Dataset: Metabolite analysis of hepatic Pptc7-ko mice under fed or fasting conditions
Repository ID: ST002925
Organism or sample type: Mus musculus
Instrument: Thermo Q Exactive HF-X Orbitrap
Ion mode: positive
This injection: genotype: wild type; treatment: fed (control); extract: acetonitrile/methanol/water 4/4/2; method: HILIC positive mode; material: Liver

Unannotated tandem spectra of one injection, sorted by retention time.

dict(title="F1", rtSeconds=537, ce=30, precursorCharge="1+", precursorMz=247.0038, peakList=[(104.9928, 999), (124.0872, 106)])

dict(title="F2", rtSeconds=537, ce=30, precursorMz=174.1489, peakList=[(130.1228, 14), (174.1490, 999)])

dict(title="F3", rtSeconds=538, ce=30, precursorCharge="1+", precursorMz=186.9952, peakList=[(104.9928, 999)])

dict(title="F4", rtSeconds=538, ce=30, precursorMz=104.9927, peakList=[(56.9906, 727), (61.0848, 999), (71.0737, 839)])

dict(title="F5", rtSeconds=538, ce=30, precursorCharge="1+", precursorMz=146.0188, peakList=[(59.0155, 819), (64.8888, 999), (85.8942, 929)])

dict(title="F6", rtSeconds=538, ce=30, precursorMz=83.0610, peakList=[(55.0298, 6), (56.0502, 40), (83.0610, 999)])

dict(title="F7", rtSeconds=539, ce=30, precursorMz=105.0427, peakList=[(51.1489, 500), (51.7212, 516), (56.4496, 485), (60.8585, 559), (61.0848, 999), (78.8033, 579)])

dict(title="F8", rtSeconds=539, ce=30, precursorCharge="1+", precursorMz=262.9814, peakList=[(104.9927, 999)])

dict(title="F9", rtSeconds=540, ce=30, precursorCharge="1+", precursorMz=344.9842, peakList=[(104.9928, 999), (262.9816, 195)])

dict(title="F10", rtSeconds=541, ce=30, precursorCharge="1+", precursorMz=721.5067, peakList=[(59.0612, 999)])

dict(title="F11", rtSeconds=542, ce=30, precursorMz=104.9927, peakList=[(56.2586, 965), (59.5747, 904), (61.0850, 976), (61.4354, 930), (68.4508, 905), (81.1708, 922), (81.9969, 999)])

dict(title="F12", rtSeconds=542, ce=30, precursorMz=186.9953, peakList=[(104.9928, 999)])

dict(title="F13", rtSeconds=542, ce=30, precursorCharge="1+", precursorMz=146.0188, peakList=[(58.0659, 999), (96.0470, 684), (121.1211, 795), (139.8568, 813)])

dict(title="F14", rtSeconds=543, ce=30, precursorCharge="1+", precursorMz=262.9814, peakList=[(104.9928, 999)])

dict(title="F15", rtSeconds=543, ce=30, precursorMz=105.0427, peakList=[(60.0814, 999), (61.0848, 936), (80.0628, 628)])

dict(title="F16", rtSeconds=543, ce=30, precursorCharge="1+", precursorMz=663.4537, peakList=[(383.1407, 82), (439.2035, 407), (495.2662, 999), (551.3286, 145)])

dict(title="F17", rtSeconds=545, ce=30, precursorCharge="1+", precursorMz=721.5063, peakList=[(59.0612, 999)])

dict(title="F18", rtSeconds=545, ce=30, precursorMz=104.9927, peakList=[(56.4847, 999), (61.0847, 980), (71.9499, 990)])

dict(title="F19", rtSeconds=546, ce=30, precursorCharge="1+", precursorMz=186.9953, peakList=[(104.9928, 999)])

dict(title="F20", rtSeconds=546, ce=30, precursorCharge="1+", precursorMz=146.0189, peakList=[(91.9553, 999), (104.9926, 916), (108.0354, 984)])

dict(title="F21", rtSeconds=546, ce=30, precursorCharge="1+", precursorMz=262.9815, peakList=[(104.9927, 999)])

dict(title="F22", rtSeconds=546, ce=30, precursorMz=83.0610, peakList=[(55.0298, 7), (56.0502, 47), (83.0610, 999)])

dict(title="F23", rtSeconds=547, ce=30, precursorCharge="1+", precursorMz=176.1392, peakList=[(118.0866, 999)])

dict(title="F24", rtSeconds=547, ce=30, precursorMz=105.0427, peakList=[(50.9703, 452), (55.9520, 447), (60.0815, 999), (62.9144, 443), (74.0637, 442), (77.0670, 489), (85.8905, 511), (88.9604, 412)])

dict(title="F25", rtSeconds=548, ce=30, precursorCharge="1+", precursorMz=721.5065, peakList=[(59.0611, 999)])

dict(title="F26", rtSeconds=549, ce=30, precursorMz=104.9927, peakList=[(58.6130, 512), (60.0815, 813), (61.0848, 999), (66.6179, 485), (92.1483, 443), (92.4592, 478)])

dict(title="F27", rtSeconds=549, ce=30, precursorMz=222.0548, peakList=[(98.9758, 999), (116.9862, 319), (134.9966, 63), (140.0020, 476), (140.0683, 614), (158.0125, 189), (180.9784, 77), (181.0284, 93)])

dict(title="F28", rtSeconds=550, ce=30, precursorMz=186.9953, peakList=[(104.9928, 999)])

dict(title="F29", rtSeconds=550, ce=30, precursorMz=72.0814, peakList=[(55.0550, 999), (56.0502, 45), (57.0581, 316), (72.0815, 747)])

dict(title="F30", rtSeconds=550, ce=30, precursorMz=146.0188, peakList=[(50.0176, 836), (53.5418, 878), (57.6011, 973), (80.6378, 894), (82.7773, 999), (89.5907, 914)])

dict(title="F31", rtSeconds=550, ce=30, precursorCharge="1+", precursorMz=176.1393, peakList=[(118.0866, 999)])

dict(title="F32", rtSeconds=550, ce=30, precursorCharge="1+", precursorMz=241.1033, peakList=[(78.9563, 52), (118.0864, 51), (202.0741, 999), (220.0844, 524)])

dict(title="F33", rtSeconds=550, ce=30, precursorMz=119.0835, peakList=[(58.0659, 446), (59.0692, 694), (59.0737, 628), (60.0770, 999)])

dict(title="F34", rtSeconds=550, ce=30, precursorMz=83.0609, peakList=[(51.0553, 8), (56.0502, 52), (83.0610, 999)])

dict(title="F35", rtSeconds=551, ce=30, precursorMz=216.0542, peakList=[(58.0658, 20), (74.0971, 299), (98.9756, 23), (172.0643, 15), (174.0438, 34), (216.0544, 999)])

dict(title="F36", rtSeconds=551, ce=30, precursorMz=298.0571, peakList=[(140.0683, 999)])

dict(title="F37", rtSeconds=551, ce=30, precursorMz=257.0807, peakList=[(140.0683, 999)])

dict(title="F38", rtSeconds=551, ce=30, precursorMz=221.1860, peakList=[(104.1076, 999)])

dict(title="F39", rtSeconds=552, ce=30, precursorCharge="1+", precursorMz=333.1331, peakList=[(74.0971, 345), (216.0545, 999), (234.0650, 187), (257.0809, 217), (259.0965, 41), (277.1071, 51), (307.1541, 45), (333.1333, 332)])

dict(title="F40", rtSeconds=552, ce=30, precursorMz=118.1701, peakList=[(58.0658, 687), (59.0737, 999)])

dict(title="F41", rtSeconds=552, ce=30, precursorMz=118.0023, peakList=[(58.0658, 643), (59.0737, 999)])

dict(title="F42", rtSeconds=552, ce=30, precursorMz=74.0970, peakList=[(56.0502, 11), (58.0659, 207), (59.0737, 200), (74.0971, 999)])

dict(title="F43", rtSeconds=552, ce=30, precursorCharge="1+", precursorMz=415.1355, peakList=[(74.0971, 91), (140.0683, 999), (216.0543, 210), (234.0648, 41), (257.0807, 45), (257.1471, 120), (333.1332, 503)])

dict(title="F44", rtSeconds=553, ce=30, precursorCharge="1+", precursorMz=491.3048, peakList=[(74.0971, 48), (140.0682, 650), (216.0544, 191), (234.0648, 45), (257.0808, 53), (257.1472, 999), (333.1331, 121), (374.0434, 275)])

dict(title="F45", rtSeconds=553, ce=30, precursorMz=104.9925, peakList=[(58.0658, 58), (59.0692, 90), (60.0815, 675), (61.0849, 999)])

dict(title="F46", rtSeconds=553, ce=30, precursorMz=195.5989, peakList=[(74.0971, 409), (137.0598, 999), (146.0651, 434), (158.0750, 83)])

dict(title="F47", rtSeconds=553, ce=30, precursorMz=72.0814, peakList=[(55.0550, 999), (56.0502, 41), (57.0581, 302), (72.0815, 673)])

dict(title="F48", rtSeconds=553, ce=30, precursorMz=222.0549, peakList=[(98.9759, 514), (104.1075, 999), (105.1108, 891), (116.9862, 164), (140.0020, 255), (140.0683, 696), (158.0126, 85), (181.0285, 41)])

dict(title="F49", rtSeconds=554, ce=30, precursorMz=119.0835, peakList=[(58.0658, 419), (59.0692, 666), (59.0737, 654), (60.0770, 999)])

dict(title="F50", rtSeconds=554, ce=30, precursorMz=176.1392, peakList=[(118.0866, 999)])

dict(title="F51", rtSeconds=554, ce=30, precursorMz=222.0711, peakList=[(98.9758, 401), (104.1075, 999), (105.1108, 889), (116.9862, 115), (140.0019, 189), (140.0683, 475), (158.0125, 56)])

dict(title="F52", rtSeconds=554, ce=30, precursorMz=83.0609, peakList=[(56.0502, 53), (59.9299, 13), (83.0610, 999)])

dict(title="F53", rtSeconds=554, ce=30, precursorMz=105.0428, peakList=[(58.0658, 69), (59.0692, 76), (60.0815, 676), (61.0849, 999)])

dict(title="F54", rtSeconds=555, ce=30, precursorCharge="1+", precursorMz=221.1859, peakList=[(104.1076, 999)])

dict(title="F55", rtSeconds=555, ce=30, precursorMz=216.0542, peakList=[(58.0658, 19), (74.0971, 262), (98.9757, 28), (100.0763, 11), (116.9863, 11), (172.0647, 16), (174.0439, 46), (192.0543, 12), (216.0546, 999)])

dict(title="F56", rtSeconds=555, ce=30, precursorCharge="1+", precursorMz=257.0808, peakList=[(140.0684, 999)])

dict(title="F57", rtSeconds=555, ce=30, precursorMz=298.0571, peakList=[(140.0683, 999), (274.9750, 52)])

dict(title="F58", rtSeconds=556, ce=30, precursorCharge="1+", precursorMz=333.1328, peakList=[(74.0971, 353), (216.0544, 999), (234.0649, 195), (257.0808, 246), (277.1069, 51), (307.1539, 49), (333.1331, 384)])

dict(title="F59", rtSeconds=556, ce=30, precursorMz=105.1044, peakList=[(58.0659, 68), (59.0692, 96), (60.0815, 701), (61.0849, 999)])

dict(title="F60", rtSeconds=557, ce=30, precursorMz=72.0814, peakList=[(55.0551, 999), (56.0502, 42), (57.0581, 305), (72.0815, 729)])
